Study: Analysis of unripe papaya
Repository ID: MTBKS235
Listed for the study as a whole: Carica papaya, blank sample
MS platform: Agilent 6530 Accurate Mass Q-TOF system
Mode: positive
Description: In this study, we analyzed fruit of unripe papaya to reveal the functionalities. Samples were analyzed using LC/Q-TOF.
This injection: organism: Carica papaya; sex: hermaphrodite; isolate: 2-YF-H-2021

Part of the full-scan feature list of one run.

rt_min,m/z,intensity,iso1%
1.32,130.007,1.2e3,-
1.35,152.036,1.2e3,-
1.35,140.954,1.4e3,-
1.38,128.950,1.6e3,-
1.41,153.947,1.2e3,-
1.48,153.950,1.5e3,-
1.51,153.030,1.2e3,-
1.53,147.166,1.7e3,-
1.54,140.952,2.2e3,-
1.57,470.267,2.2e3,-
1.62,337.960,2.4e3,-
1.62,370.953,2.3e3,-
1.62,226.103,2.0e3,-
1.62,329.895,1.4e3,-
1.63,298.940,3.6e3,-
1.63,468.901,1.7e3,-
1.63,99.969,1.5e3,-
1.63,311.970,1.2e3,-
1.63,243.999,3.1e3,-
1.63,140.964,2.6e3,-
1.63,186.959,2.5e3,-
1.63,88.951,2.3e3,-
1.63,443.878,2.3e3,-
1.63,285.029,1.9e3,-
1.63,202.933,1.7e3,-
1.63,352.898,1.4e3,-
1.64,498.903,2.4e3,-
1.64,309.971,1.9e3,-
1.64,216.911,1.7e3,-
1.64,416.878,1.5e3,-
1.64,499.902,1.5e3,-
1.64,267.927,1.4e3,-
1.64,582.884,1.4e3,-
1.64,598.859,1.4e3,-
1.64,500.895,1.2e3,-
1.64,156.048,3.2e3,-
1.64,411.921,3.2e3,-
1.64,386.923,3.2e3,33
1.64,187.062,3.2e3,-
1.64,427.910,3.0e3,-
1.64,297.942,2.9e3,-
1.64,639.878,2.8e3,-
1.64,641.875,2.7e3,-
1.64,642.868,2.7e3,-
1.64,270.023,2.6e3,-
1.64,458.849,2.2e3,-
1.64,229.000,2.1e3,-
1.64,444.874,2.1e3,-
1.64,670.839,1.8e3,-
1.64,154.035,1.7e3,-
1.64,672.834,1.6e3,-
1.64,298.000,1.6e3,-
1.64,234.176,1.5e3,-
1.64,430.883,1.5e3,-
1.64,450.898,1.5e3,-
1.64,466.875,1.4e3,-
1.64,280.985,1.4e3,-
1.64,486.882,1.2e3,-
1.64,428.901,3.6e3,-
1.64,425.950,3.5e3,-
1.64,427.905,3.3e3,-
1.64,638.877,3.3e3,-
1.64,258.978,2.7e3,-
1.64,558.856,2.0e3,-
1.64,528.876,2.0e3,-
1.64,286.921,1.9e3,-
1.64,215.913,1.9e3,-
1.64,413.911,1.8e3,-
1.64,139.972,1.8e3,-
1.64,456.934,1.7e3,-
1.64,543.870,1.5e3,-
1.64,628.860,1.5e3,-
1.64,515.877,1.5e3,-
1.64,452.896,1.4e3,-
1.64,140.912,1.3e3,-
1.64,614.856,1.3e3,-
1.64,439.925,1.2e3,-
1.65,186.065,3.5e3,-
1.65,353.942,3.4e3,-
1.65,512.883,3.4e3,-
1.65,656.854,2.8e3,66
1.65,271.942,2.6e3,-
1.65,222.938,2.6e3,-
1.65,441.963,2.6e3,-
1.65,526.897,2.4e3,-
1.65,513.885,2.3e3,-
1.65,655.856,2.3e3,-
1.65,344.869,2.2e3,-
1.65,497.906,2.2e3,-
1.65,300.043,1.9e3,-
1.65,484.892,1.9e3,-
1.65,643.864,1.9e3,-
1.65,413.208,1.9e3,-
1.65,130.021,1.7e3,-
1.65,254.937,1.6e3,-
1.65,527.896,1.5e3,-
1.65,352.895,1.4e3,-
1.65,610.882,1.3e3,62
1.65,84.034,1.2e3,-
1.65,442.958,3.4e3,44
1.65,556.858,3.1e3,-
1.65,370.956,2.7e3,-
1.65,336.920,2.5e3,-
1.65,115.019,2.1e3,-
1.65,484.884,2.0e3,-
1.65,265.928,1.9e3,-
1.65,301.041,1.9e3,-
1.65,146.992,1.8e3,-
1.65,584.880,1.7e3,-
1.65,338.963,1.7e3,-
1.65,626.864,1.7e3,-
1.65,285.922,1.7e3,-
1.65,271.025,1.7e3,-
1.65,627.862,1.5e3,-
1.65,583.883,1.5e3,-
1.65,154.965,1.5e3,-
1.65,599.862,1.4e3,49
1.65,614.866,1.4e3,-
1.66,284.924,3.5e3,-
1.66,514.881,3.4e3,-
1.66,412.921,3.4e3,-
1.66,540.878,3.3e3,-
1.66,257.935,3.3e3,-
1.66,414.884,3.2e3,-
1.66,108.961,3.2e3,-
1.66,496.904,2.9e3,-
1.66,263.931,2.6e3,-
1.66,129.978,2.5e3,-
1.66,300.902,2.1e3,-
1.66,285.026,1.7e3,-
1.66,326.985,1.6e3,-
1.66,415.881,1.5e3,-
1.66,118.515,1.4e3,-
1.66,611.879,1.3e3,-
1.66,86.991,1.2e3,-
1.66,98.962,1.2e3,-
1.66,387.915,1.2e3,-
1.66,299.938,1.2e3,-
1.66,201.040,3.2e3,-
1.66,140.967,2.8e3,-
1.66,268.013,2.6e3,-
1.66,654.855,2.4e3,-
1.66,524.898,2.2e3,-
1.66,557.861,2.2e3,-
1.66,143.958,2.1e3,-
1.66,525.899,1.9e3,-
1.66,470.902,1.4e3,-
1.66,585.881,1.3e3,-
1.66,171.052,1.2e3,-
1.66,357.937,1.2e3,-
1.67,542.875,2.7e3,-
1.67,541.878,2.4e3,-
1.67,234.178,2.1e3,-
1.67,598.867,1.5e3,-
1.67,444.956,1.4e3,-
1.67,600.863,1.3e3,-
1.67,230.888,3.1e3,-
1.67,424.951,2.9e3,-
1.67,216.914,1.7e3,-
1.67,371.953,1.2e3,-
1.67,139.969,1.6e3,-
1.67,252.161,1.3e3,-
1.68,85.963,1.3e3,-
1.69,131.128,3.3e3,-
1.69,199.994,1.7e3,-
1.70,413.205,1.5e3,-
1.70,299.042,1.5e3,-
1.71,257.937,1.7e3,-
1.71,130.963,1.4e3,-
1.73,149.951,3.1e3,-
1.73,145.142,2.4e3,-
1.73,96.961,1.4e3,-
1.73,169.089,1.5e3,-
1.73,153.947,1.3e3,-
1.73,128.953,1.2e3,-
1.74,123.594,1.8e3,-
1.74,188.173,3.6e3,-
1.74,257.194,2.1e3,-
1.74,84.080,1.4e3,-
1.75,291.152,2.0e3,-
1.75,264.104,2.0e3,-
1.75,350.222,1.5e3,-
1.75,123.591,1.5e3,-
1.75,170.087,1.9e3,-
1.75,246.097,1.6e3,-
1.75,129.102,1.3e3,-
1.76,308.113,3.3e3,-
1.76,319.151,1.9e3,-
1.76,351.211,1.8e3,-
1.76,215.091,2.0e3,-
1.76,116.069,1.9e3,-
1.76,319.146,1.6e3,28
1.77,163.077,2.7e3,-
1.77,304.149,2.9e3,-
1.77,338.182,2.7e3,-
1.78,248.057,1.3e3,-
1.78,162.175,1.3e3,-
1.78,347.119,2.0e3,-
1.78,144.062,2.0e3,-
1.79,404.824,2.9e3,40
1.79,236.902,2.6e3,-
1.79,356.083,1.7e3,-
1.79,352.813,1.9e3,-
1.79,375.124,1.6e3,-
1.79,202.033,1.6e3,-
1.80,253.029,2.0e3,-
1.80,390.942,1.9e3,-
1.80,202.028,1.9e3,-
1.80,420.949,1.7e3,-
1.80,483.869,1.6e3,-
1.80,504.760,1.5e3,-
1.80,642.823,1.4e3,-
1.80,574.743,1.3e3,-
1.80,418.951,3.5e3,-
1.80,334.988,3.2e3,-
1.80,315.947,2.5e3,-
1.80,336.839,2.4e3,-
1.80,399.908,2.1e3,-
1.80,651.787,1.8e3,-
1.80,740.664,1.4e3,-
1.80,420.801,1.3e3,-
1.81,586.872,2.3e3,-
1.81,276.868,2.0e3,-
1.81,567.829,1.4e3,-
1.81,502.908,1.4e3,-
1.81,358.831,2.6e3,-
1.81,572.745,1.9e3,-
1.81,190.910,1.9e3,-
1.81,490.782,1.8e3,-
1.81,656.708,1.8e3,32
1.81,696.672,1.6e3,-
1.81,946.557,1.5e3,-
1.81,780.631,1.4e3,-
1.81,672.831,1.2e3,-
1.81,1032.526,1.2e3,-
1.81,610.714,3.3e3,-
1.81,694.673,2.4e3,-
1.81,612.714,2.1e3,-
1.81,670.832,2.0e3,-
1.81,778.637,1.9e3,-
1.81,862.599,1.6e3,-
1.82,528.752,3.5e3,-
1.82,462.762,3.1e3,-
1.82,1046.496,2.7e3,42
1.82,630.683,2.1e3,-
1.82,502.912,1.6e3,-
1.82,293.845,1.5e3,-
1.82,1216.432,1.4e3,-
1.82,294.841,3.6e3,-
1.82,962.534,3.3e3,42
1.82,1132.462,2.0e3,-
1.82,1130.451,1.7e3,-
1.82,837.599,1.6e3,-
1.82,464.053,1.5e3,-
1.83,220.039,3.0e3,-
1.83,357.247,1.7e3,-
1.83,418.042,1.6e3,-
1.84,444.875,2.3e3,-
1.84,528.835,2.1e3,-
1.84,545.811,1.4e3,-
1.84,574.830,1.2e3,-
1.84,642.792,3.6e3,-
1.84,558.834,2.6e3,-
1.84,474.869,2.4e3,-
1.84,360.918,2.0e3,-
1.84,614.800,1.5e3,-
1.84,382.090,3.3e3,-
1.84,181.960,3.3e3,-
1.84,728.839,2.9e3,-
1.84,265.044,1.9e3,-
1.84,406.909,1.7e3,-
1.84,421.035,1.4e3,-
1.84,151.949,1.2e3,-
1.85,548.895,3.4e3,-
1.85,478.954,2.1e3,-
1.85,492.962,1.5e3,-
1.85,363.003,3.4e3,-
1.85,646.962,3.0e3,-
1.85,351.968,2.6e3,-
1.85,533.014,1.9e3,-
1.85,551.085,1.4e3,-
1.85,648.962,1.4e3,-
1.85,238.989,1.3e3,-
1.86,577.019,3.6e3,-
1.86,407.007,3.4e3,-
1.86,550.096,3.2e3,-
1.86,192.997,3.1e3,-
1.86,325.037,2.8e3,-
1.86,720.992,2.5e3,-
1.86,735.011,2.3e3,-
1.86,336.949,1.8e3,-
1.86,383.082,1.7e3,-
1.86,382.975,1.6e3,-
1.86,289.078,3.6e3,-
1.86,355.040,2.7e3,-
1.86,509.061,1.8e3,-
1.86,665.054,1.7e3,-
1.86,725.052,1.3e3,-
1.86,207.013,1.3e3,-
1.86,695.067,1.2e3,-
1.86,155.041,3.3e3,-
1.86,555.045,2.6e3,-
1.86,201.034,2.3e3,-
1.86,276.047,1.8e3,-
1.86,369.056,1.5e3,-
1.87,319.031,3.5e3,-
1.87,339.052,2.8e3,-
1.87,298.989,2.6e3,-
1.87,385.041,2.6e3,-
1.87,144.064,2.4e3,-
1.87,455.109,1.5e3,-
1.87,175.220,1.3e3,-
1.87,523.073,1.2e3,-
1.87,324.126,2.6e3,-
1.87,306.057,2.1e3,-
1.87,323.139,1.9e3,-
1.87,631.145,1.5e3,-
1.87,216.061,1.3e3,-
1.87,543.125,1.2e3,-
1.88,435.136,3.0e3,-
1.88,348.083,2.8e3,-
1.88,303.072,2.6e3,-
1.88,194.097,1.2e3,-
1.88,318.123,2.6e3,-
1.88,455.114,1.8e3,-
1.88,306.113,1.7e3,-
1.88,450.135,1.7e3,-
1.88,472.163,1.3e3,-
1.88,304.079,1.3e3,-
1.88,467.123,1.2e3,-
1.88,349.084,2.3e3,-
1.88,251.119,2.0e3,-
1.88,304.074,1.4e3,-
1.89,317.089,3.4e3,-
1.89,284.079,3.2e3,-
1.89,250.090,3.6e3,-
1.89,420.135,1.4e3,-
1.89,305.148,1.3e3,-
1.89,151.037,1.3e3,-
1.90,465.121,2.6e3,-
1.90,331.096,2.6e3,-
1.90,611.184,2.1e3,-
1.90,150.080,1.7e3,-
1.90,288.085,1.7e3,-
1.90,269.106,1.3e3,-
1.90,115.049,1.3e3,-
1.90,238.088,3.5e3,-
1.90,429.077,1.2e3,-
1.91,561.126,1.4e3,-
1.91,215.048,1.2e3,-
1.91,211.069,3.6e3,-
1.91,479.124,3.6e3,-
1.91,625.197,2.7e3,-
1.91,495.100,2.4e3,32
1.91,70.029,2.1e3,-
1.91,129.064,1.6e3,-
1.91,563.221,1.3e3,-
1.91,407.106,1.2e3,-
1.91,739.254,3.5e3,34
1.91,651.236,2.2e3,-
1.91,492.185,1.6e3,-
1.91,164.077,1.4e3,-
1.91,509.110,1.2e3,-
1.92,461.180,3.0e3,-
1.92,464.146,2.7e3,-
1.92,435.140,1.4e3,-
1.92,127.032,1.2e3,-
1.92,413.087,1.8e3,-
1.92,429.069,1.3e3,-
1.93,112.039,1.2e3,-
1.93,85.046,3.4e3,-
1.93,121.067,2.7e3,-
1.93,304.150,1.7e3,-
1.93,150.075,1.7e3,-
1.93,725.237,1.5e3,-
1.94,349.103,1.8e3,-
1.94,274.106,3.2e3,-
1.94,283.117,2.8e3,-
1.95,229.079,1.4e3,-
1.95,228.085,1.6e3,-
1.96,513.143,3.3e3,-
1.96,527.135,2.4e3,-
1.96,641.086,1.6e3,-
1.96,625.113,1.6e3,-
1.96,143.017,1.3e3,-
1.96,675.178,1.2e3,-
1.96,513.138,2.9e3,-
1.96,595.118,1.8e3,37
1.96,415.055,1.4e3,-
1.96,304.145,1.3e3,-
1.96,543.113,3.3e3,29
1.96,150.070,2.1e3,-
1.96,208.059,1.5e3,-
1.96,757.166,1.2e3,69
1.96,314.101,1.2e3,-
1.97,282.585,3.6e3,-
1.97,529.093,3.5e3,-
1.97,256.083,2.4e3,-
1.97,659.193,2.3e3,47
1.97,176.091,1.9e3,-
